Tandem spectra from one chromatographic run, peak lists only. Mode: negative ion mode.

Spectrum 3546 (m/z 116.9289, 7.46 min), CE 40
```
99.926   33.5
100.926   7.0
116.929   100.0
```

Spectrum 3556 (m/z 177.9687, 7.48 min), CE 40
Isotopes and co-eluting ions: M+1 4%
```
59.014   100.0
90.924   3.9
91.932   3.2
```

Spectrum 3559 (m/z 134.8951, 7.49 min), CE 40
```
79.007   1.0
93.035   1.3
96.889   0.9
99.926   6.1
110.902   0.8
134.895   100.0
```

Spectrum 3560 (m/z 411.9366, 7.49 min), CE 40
```
59.014   100.0
164.059   34.7
173.837   26.1
235.974   84.6
```

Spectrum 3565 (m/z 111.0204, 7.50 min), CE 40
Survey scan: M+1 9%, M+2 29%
```
50.916   32.2
111.020   100.0
```

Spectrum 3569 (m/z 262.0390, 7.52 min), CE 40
```
52.914   42.6
65.826   45.5
118.698   44.4
130.017   68.5
131.014   100.0
183.679   45.9
```

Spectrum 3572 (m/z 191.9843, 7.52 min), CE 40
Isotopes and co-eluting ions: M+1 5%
```
59.014   100.0
90.924   3.1
101.135   2.4
107.927   5.7
150.934   2.0
```

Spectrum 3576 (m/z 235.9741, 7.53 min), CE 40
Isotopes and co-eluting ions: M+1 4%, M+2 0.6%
```
59.014   100.0
191.985   7.5
208.951   2.9
235.974   4.7
```

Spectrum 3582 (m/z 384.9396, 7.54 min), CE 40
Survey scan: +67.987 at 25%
```
59.014   100.0
89.915   26.8
118.061   28.6
141.926   26.0
180.021   24.5
235.974   40.7
302.314   27.9
```

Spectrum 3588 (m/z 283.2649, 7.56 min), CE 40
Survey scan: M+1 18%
```
70.815   1.1
283.265   100.0
```

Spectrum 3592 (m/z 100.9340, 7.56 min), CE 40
```
99.926   100.0
100.926   24.3
100.934   30.4
101.061   51.0
```

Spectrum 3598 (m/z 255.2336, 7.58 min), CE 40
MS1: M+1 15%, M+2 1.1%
```
255.170   1.4
255.234   100.0
255.316   1.1
```

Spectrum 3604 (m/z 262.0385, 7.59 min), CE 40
```
112.008   51.3
130.018   65.5
131.014   100.0
142.908   40.4
262.037   50.8
```

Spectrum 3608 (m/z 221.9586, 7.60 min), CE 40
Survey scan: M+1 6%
```
59.014   100.0
123.146   9.9
126.975   10.4
177.968   53.3
```

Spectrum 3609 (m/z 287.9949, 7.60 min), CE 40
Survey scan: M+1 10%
```
55.345   25.0
59.014   100.0
65.766   25.9
89.501   27.3
105.653   31.8
240.622   33.5
248.120   24.0
```

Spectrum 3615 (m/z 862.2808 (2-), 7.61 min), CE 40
```
148.230   97.6
150.769   95.5
281.370   100.0
460.040   93.1
1027.938   98.1
```

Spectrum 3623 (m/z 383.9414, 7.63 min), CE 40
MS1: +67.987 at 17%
```
59.014   100.0
65.330   26.8
72.534   25.4
163.571   24.4
172.952   25.4
235.976   22.6
```

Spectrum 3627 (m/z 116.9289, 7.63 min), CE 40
```
99.926   36.0
100.926   6.8
116.929   100.0
```

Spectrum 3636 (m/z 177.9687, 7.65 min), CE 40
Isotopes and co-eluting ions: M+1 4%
```
59.014   100.0
90.924   3.1
91.921   2.6
91.932   2.8
```

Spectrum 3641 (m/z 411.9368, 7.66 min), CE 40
```
52.992   38.5
59.014   100.0
130.171   46.2
235.976   47.5
256.044   43.6
289.862   50.6
302.279   62.5
```

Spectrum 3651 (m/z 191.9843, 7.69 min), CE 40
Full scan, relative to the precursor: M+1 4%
```
59.014   100.0
107.927   6.2
147.249   2.3
171.459   2.1
```

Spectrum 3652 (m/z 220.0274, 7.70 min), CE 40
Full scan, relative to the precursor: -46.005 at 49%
```
52.033   26.4
56.630   23.0
59.014   100.0
104.622   33.1
127.726   24.9
177.968   64.5
197.499   26.3
```

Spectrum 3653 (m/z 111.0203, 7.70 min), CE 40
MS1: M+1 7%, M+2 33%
```
69.035   26.9
111.020   100.0
```

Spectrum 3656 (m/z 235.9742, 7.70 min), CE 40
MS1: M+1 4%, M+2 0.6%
```
59.014   100.0
191.984   7.8
208.951   3.0
235.974   4.9
```

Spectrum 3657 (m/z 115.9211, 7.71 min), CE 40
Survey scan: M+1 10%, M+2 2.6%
```
99.926   43.3
100.926   1.2
115.921   100.0
```

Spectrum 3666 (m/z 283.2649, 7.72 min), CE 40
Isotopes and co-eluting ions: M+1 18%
```
70.815   1.0
283.265   100.0
```

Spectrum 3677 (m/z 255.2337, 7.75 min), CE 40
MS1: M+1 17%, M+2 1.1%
```
255.169   1.5
255.234   100.0
255.317   0.9
```

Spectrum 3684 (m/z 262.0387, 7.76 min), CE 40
```
130.018   79.2
131.014   100.0
203.903   24.6
262.039   47.9
```

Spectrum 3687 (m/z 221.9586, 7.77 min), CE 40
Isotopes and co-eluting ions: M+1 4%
```
59.014   100.0
90.923   15.8
177.969   55.3
```

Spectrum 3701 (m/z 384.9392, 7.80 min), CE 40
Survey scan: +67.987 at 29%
```
59.014   100.0
68.017   28.3
207.979   43.5
302.287   47.2
```

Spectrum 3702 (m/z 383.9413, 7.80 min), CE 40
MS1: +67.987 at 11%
```
59.014   100.0
105.366   31.5
149.166   27.1
235.973   87.5
345.449   28.0
```

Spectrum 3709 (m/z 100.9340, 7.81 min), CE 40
```
57.047   5.0
100.934   100.0
```

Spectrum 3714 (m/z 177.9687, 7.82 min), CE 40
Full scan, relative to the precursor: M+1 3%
```
59.014   100.0
90.924   3.6
91.932   3.1
151.953   2.9
```

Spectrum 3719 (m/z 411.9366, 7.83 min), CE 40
```
59.014   100.0
101.128   45.3
101.135   39.6
181.857   39.5
235.974   68.3
302.300   59.7
367.028   35.8
395.120   36.2
```

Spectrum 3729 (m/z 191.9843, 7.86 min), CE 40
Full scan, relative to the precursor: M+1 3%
```
51.958   2.0
59.014   100.0
90.923   2.2
91.931   2.4
107.926   6.3
129.905   2.9
```

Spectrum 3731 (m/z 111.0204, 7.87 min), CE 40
```
53.488   29.2
54.658   32.0
62.339   33.5
77.697   36.5
90.348   30.6
111.021   100.0
```

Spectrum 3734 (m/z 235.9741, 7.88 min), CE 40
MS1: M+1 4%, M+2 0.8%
```
59.014   100.0
191.984   7.9
208.951   3.1
235.974   4.8
```

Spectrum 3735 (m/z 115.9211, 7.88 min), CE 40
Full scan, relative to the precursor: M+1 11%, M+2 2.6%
```
99.926   42.2
100.926   0.9
115.921   100.0
```

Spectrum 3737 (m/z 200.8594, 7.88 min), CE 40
```
59.014   21.7
99.926   100.0
100.926   3.2
200.860   69.3
```

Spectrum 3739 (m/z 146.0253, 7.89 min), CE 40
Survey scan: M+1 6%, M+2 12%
```
101.132   7.2
146.025   100.0
```

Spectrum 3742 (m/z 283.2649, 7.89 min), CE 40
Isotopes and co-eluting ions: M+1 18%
```
283.167   0.5
283.265   100.0
283.341   1.6
```

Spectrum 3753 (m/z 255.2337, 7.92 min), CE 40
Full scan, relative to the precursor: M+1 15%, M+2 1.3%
```
63.808   1.1
255.234   100.0
```

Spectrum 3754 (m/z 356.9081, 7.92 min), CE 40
```
59.014   83.9
128.884   85.1
211.047   100.0
329.094   93.5
```

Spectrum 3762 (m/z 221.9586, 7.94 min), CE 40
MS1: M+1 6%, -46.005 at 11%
```
59.014   100.0
74.887   12.8
86.036   14.5
177.969   75.0
```

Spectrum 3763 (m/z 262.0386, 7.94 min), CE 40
```
80.871   21.1
130.018   81.2
131.014   100.0
218.032   30.3
243.851   23.5
262.039   58.7
```

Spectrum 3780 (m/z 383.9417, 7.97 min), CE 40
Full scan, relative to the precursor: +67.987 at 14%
```
59.014   100.0
207.981   30.4
235.974   38.4
296.103   23.9
```

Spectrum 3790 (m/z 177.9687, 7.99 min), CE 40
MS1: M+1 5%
```
59.014   100.0
90.923   4.0
91.932   3.0
151.953   2.5
177.969   2.4
```

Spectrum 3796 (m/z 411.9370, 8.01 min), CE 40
```
53.909   38.8
59.014   100.0
123.903   34.4
159.991   36.2
235.975   79.2
```

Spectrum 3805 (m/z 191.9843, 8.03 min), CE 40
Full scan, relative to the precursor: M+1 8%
```
59.014   100.0
80.968   2.0
107.926   5.9
172.953   2.3
```

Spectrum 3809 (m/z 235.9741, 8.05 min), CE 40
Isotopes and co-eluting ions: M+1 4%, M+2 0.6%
```
59.014   100.0
191.984   7.6
208.951   2.6
235.974   4.6
```

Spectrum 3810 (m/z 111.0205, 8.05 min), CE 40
```
62.133   39.4
111.020   100.0
```

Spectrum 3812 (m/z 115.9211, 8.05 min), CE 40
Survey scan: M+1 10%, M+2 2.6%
```
99.926   42.7
100.926   1.1
115.921   100.0
```

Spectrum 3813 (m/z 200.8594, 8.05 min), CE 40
```
59.014   19.2
99.926   100.0
100.926   3.1
200.860   65.9
```

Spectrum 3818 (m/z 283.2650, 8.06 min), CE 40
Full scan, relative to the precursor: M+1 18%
```
283.189   1.3
283.265   100.0
```

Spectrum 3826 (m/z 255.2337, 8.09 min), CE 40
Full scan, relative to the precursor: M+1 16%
```
255.171   0.9
255.234   100.0
255.313   1.2
```

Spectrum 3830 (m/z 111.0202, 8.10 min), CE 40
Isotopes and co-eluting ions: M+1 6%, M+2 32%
```
64.683   28.9
72.224   25.6
79.147   32.2
86.081   28.5
103.733   27.8
111.020   100.0
```

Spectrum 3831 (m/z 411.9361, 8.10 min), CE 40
```
59.014   100.0
101.131   31.2
113.142   29.3
183.075   40.1
235.973   64.1
```

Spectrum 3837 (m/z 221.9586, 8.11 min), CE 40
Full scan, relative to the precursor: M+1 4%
```
59.014   100.0
166.928   15.0
177.968   50.2
188.936   13.7
```

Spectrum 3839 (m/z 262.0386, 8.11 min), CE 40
```
53.954   18.6
130.017   82.0
131.014   100.0
218.032   23.0
257.151   19.6
262.040   46.0
```

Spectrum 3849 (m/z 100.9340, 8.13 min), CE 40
```
50.931   4.7
100.934   100.0
```

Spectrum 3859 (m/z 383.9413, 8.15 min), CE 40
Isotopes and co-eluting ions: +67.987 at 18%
```
59.014   100.0
207.977   24.4
235.972   28.3
373.879   20.3
```

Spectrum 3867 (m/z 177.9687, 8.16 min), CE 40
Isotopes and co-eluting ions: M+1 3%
```
59.014   100.0
90.924   4.2
91.922   3.1
151.952   2.8
```

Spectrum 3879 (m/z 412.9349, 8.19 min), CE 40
```
59.014   100.0
81.965   54.7
134.880   52.4
316.365   57.2
```

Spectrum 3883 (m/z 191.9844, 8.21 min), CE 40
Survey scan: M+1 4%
```
59.014   100.0
107.927   3.7
115.876   2.1
126.038   2.0
```

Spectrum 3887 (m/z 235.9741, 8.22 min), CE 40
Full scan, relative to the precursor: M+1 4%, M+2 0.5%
```
59.014   100.0
191.984   8.2
208.951   2.7
235.974   4.7
```

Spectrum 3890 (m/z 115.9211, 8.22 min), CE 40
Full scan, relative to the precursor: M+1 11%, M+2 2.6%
```
99.926   41.6
100.926   1.4
115.921   100.0
```

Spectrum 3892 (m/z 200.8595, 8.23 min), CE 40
```
59.014   16.2
99.926   100.0
100.926   3.2
200.860   66.2
```

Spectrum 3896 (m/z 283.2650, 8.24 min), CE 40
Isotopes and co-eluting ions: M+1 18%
```
283.164   0.6
283.206   0.6
283.265   100.0
283.342   1.2
```

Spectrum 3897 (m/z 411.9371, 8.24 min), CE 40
```
55.046   33.5
59.014   76.7
97.923   29.2
179.113   38.2
192.970   35.6
206.001   34.1
216.029   31.2
235.974   100.0
280.855   36.7
302.069   37.8
302.295   42.2
```

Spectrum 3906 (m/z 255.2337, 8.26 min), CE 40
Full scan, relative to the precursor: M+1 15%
```
255.091   1.4
255.169   1.4
255.234   100.0
255.317   0.9
```

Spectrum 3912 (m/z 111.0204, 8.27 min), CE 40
```
52.715   41.4
53.606   41.2
57.878   44.2
65.435   40.5
96.605   40.7
111.020   100.0
```

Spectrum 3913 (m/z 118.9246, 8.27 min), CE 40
```
80.971   1.4
99.926   1.8
101.924   8.1
101.931   1.6
102.930   1.5
118.925   100.0
```

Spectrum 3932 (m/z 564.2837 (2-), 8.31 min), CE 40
```
110.025   87.4
155.441   83.5
179.936   96.8
247.106   100.0
```

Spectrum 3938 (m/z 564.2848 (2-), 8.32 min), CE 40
```
91.034   85.8
93.431   100.0
144.771   81.2
590.715   93.3
981.523   98.6
```

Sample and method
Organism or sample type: Mus musculus
Mass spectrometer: Thermo Q Exactive HF hybrid Orbitrap
This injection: strain: FVB129 (wild-type control for FMR1); material: anterior cingulate cortex; genotype: wild type; treatment: WT; chromatography: Reversed phase; Thermo Hypersil GOLD aQ (100 x 2.1mm,1.9um); sample source: Anterior Cingulate Cortex
Project: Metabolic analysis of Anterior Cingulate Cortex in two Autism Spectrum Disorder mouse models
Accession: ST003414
